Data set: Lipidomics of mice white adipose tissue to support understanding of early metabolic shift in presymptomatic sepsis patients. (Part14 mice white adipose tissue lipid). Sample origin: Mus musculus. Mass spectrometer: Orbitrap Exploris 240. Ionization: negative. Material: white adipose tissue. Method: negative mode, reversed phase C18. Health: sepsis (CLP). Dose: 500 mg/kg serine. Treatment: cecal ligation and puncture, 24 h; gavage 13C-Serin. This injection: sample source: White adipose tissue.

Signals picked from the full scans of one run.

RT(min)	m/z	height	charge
14.68	697.610	2.2e5	-
14.68	241.057	2.1e5	-
14.69	778.617	7.1e5	1
14.69	1459.336	5.3e5	1
14.69	664.624	5.1e5	1
14.69	297.047	4.6e5	-
14.69	225.025	4.0e5	-
14.69	1398.236	2.9e5	1
14.69	240.059	2.5e5	-
14.69	809.547	2.4e5	1
14.69	1173.289	1.4e5	1
14.69	387.097	1.3e5	-
14.70	799.518	2.2e5	1
14.71	958.672	2.9e5	1
14.71	1019.749	1.5e5	1
14.74	984.687	3.6e5	1
14.74	743.139	2.3e5	1
14.75	887.721	3.7e5	1
14.75	1052.675	1.6e5	1
14.78	1401.234	1.7e5	-
14.79	784.403	4.6e5	1
14.79	713.575	4.1e5	1
14.79	794.432	3.2e5	1
14.79	788.399	1.7e5	1
14.79	785.535	1.4e5	1
14.80	781.562	1.6e5	1
14.80	271.921	1.3e5	-
14.81	740.676	1.8e5	1
14.85	724.646	5.0e5	1
14.85	1187.251	4.6e5	1
14.85	714.617	2.6e5	1
14.85	1414.224	2.0e5	1
14.85	1097.201	1.8e5	1
14.85	1406.195	1.4e5	1
14.86	1157.167	6.1e5	1
14.86	906.478	4.1e5	1
14.86	738.662	3.3e5	1
14.86	916.507	3.0e5	1
14.86	896.449	2.6e5	1
14.86	682.635	2.6e5	1
14.86	1405.327	1.6e5	1
14.86	728.633	1.5e5	1
14.87	828.648	4.9e5	1
14.87	926.536	2.3e5	1
14.88	720.651	2.0e5	1
14.88	750.661	1.3e5	1
14.89	712.646	4.7e5	1
14.89	884.719	3.2e5	1
14.89	297.047	2.4e5	-
14.89	224.027	2.4e5	-
14.89	225.025	1.9e5	-
14.89	702.617	1.5e5	1
14.91	804.708	2.5e5	1
14.92	711.625	7.5e5	-
14.92	762.622	3.3e5	1
14.92	1337.269	1.5e5	-
14.92	793.552	1.4e5	1
14.93	783.523	2.4e5	1
14.93	773.494	1.8e5	1
14.93	980.730	1.5e5	1
14.95	874.690	2.4e5	1
14.95	231.918	1.4e5	-
14.96	1338.269	2.0e5	1
14.97	205.840	4.1e5	-
14.97	207.837	4.0e5	-
14.97	229.921	2.1e5	-
14.98	215.868	2.3e5	-
14.98	209.834	1.5e5	-
14.98	219.892	1.3e5	-
14.98	221.889	1.3e5	-
14.99	217.866	1.5e5	-
15.00	817.650	7.3e5	1
15.01	876.705	2.5e5	1
15.05	886.734	1.3e5	1
15.08	696.651	9.5e5	1
15.08	686.622	2.2e5	1
15.08	713.641	1.4e5	1
15.09	224.027	1.8e5	-
15.09	297.047	1.4e5	1
15.14	918.716	1.7e5	1
15.16	708.651	2.0e5	1
15.18	1471.962	1.4e5	1
15.19	1421.949	1.5e5	1
15.24	1447.964	4.3e5	1
15.24	1469.946	1.3e5	1
15.34	1008.762	1.4e5	1
15.35	1371.933	1.9e5	1
15.36	722.666	3.4e5	1
15.38	1397.948	2.5e5	1
15.41	1473.977	1.6e5	1
15.43	1423.965	3.7e5	1
15.46	1471.962	1.5e5	1
15.47	1449.980	5.1e5	1
15.50	974.540	1.5e5	1
15.51	724.682	1.3e5	1
15.52	1475.996	2.2e5	1
15.61	1373.948	2.1e5	1
15.62	1399.964	4.2e5	1
15.62	1421.946	1.4e5	1
15.65	1425.980	6.5e5	1
